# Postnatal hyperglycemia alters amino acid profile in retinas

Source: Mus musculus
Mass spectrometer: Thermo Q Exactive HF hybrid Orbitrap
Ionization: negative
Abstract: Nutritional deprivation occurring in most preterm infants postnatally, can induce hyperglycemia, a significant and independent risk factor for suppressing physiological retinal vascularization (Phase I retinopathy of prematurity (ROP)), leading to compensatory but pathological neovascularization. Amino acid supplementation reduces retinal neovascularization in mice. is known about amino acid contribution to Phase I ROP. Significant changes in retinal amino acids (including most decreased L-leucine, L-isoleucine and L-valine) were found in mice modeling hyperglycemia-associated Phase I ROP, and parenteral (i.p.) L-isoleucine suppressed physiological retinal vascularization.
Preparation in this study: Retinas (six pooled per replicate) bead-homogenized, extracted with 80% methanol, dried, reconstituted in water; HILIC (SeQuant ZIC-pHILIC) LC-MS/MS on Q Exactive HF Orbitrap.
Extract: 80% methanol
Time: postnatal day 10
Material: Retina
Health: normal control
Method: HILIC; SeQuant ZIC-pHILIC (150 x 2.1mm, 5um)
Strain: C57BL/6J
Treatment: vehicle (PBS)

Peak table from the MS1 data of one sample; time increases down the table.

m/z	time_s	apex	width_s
266.9673	782	8.9e4	16
133.4375	782	2.1e4	8
431.0359	782	2.0e4	12
124.0006	782	2.0e4	10
89.0384	782	2.0e4	30
157.1315	782	1.6e4	23
100.5639	782	1.5e4	15
238.9764	784	1.3e5	13
72.9919	784	8.3e4	15
267.0355	784	5.9e4	12
349.0217	784	5.4e4	11
154.9950	784	4.1e4	13
221.9462	784	3.8e4	13
608.8365	784	3.0e4	19
133.9880	784	2.7e4	16
364.9442	784	2.3e4	9
133.4352	784	2.1e4	13
461.7733	784	2.0e4	24
252.9726	785	5.3e4	12
534.8048	785	3.8e4	16
454.8383	785	3.7e4	23
630.8185	785	2.0e4	24
290.9812	785	2.0e4	12
905.0635	785	1.9e4	17
632.7817	785	1.8e4	20
122.9924	785	1.8e4	41
217.5568	785	1.7e4	19
308.9918	787	4.7e4	12
386.9692	787	2.6e4	12
350.9498	787	2.4e4	12
94.9627	787	2.2e4	13
134.0456	787	2.1e4	15
136.9483	787	2.1e4	42
266.9578	787	2.0e4	18
89.0082	787	1.9e4	39
442.0521	788	5.2e4	16
255.0747	788	4.3e4	17
91.0387	788	2.3e4	9
146.0236	788	2.1e4	26
68.9945	788	1.7e4	20
132.9578	789	3.9e4	7
225.9842	789	3.8e4	17
198.9170	789	3.4e4	39
532.8413	789	3.3e4	31
96.9605	789	2.0e4	14
387.0098	791	5.5e4	14
434.8640	791	4.7e4	35
308.9682	791	3.4e4	20
543.0301	791	2.4e4	15
289.0327	792	1.4e5	16
272.9470	792	3.9e4	20
314.0103	792	2.8e4	12
356.8613	792	2.2e4	45
196.8940	793	1.0e5	16
387.1173	793	5.0e4	15
336.8872	793	4.2e4	40
133.0968	793	1.9e4	8
662.9896	793	1.8e4	9
194.9363	795	1.3e5	38
238.9098	795	3.2e4	19
505.9885	796	1.1e5	22
96.9849	796	3.2e4	12
198.0035	796	3.1e4	14
394.8462	796	2.3e4	34
211.9862	796	2.2e4	15
316.9539	796	2.1e4	19
535.0375	797	1.3e5	14
417.0202	797	6.1e4	15
203.0665	797	5.4e4	14
93.0177	797	3.7e4	38
610.1660	797	1.8e4	15
601.1393	797	1.6e4	19
352.8900	799	5.8e4	48
503.1619	799	4.1e4	26
98.9655	799	2.5e4	11
94.9628	799	2.2e4	14
261.0071	799	1.8e4	16
274.1407	800	3.7e4	21
91.0386	800	1.8e4	7
280.0130	801	2.8e4	14
94.9964	801	2.1e4	29
663.0252	803	6.2e4	14
282.5216	803	5.7e4	17
564.8096	803	3.1e4	12
161.0081	803	2.0e4	12
174.0161	803	1.6e4	36
135.0010	804	4.6e4	21
321.0631	804	3.7e4	18
328.9369	804	3.7e4	15
426.9137	804	2.9e4	14
782.9847	804	2.6e4	12
564.7984	804	1.9e4	14
199.0062	804	1.9e4	53
256.9097	804	1.8e4	30
161.0445	806	1.3e5	17
266.0879	806	1.2e5	14
587.0301	806	6.9e4	14
685.0072	806	6.9e4	14
414.0191	806	6.4e4	13
236.9022	806	6.2e4	30
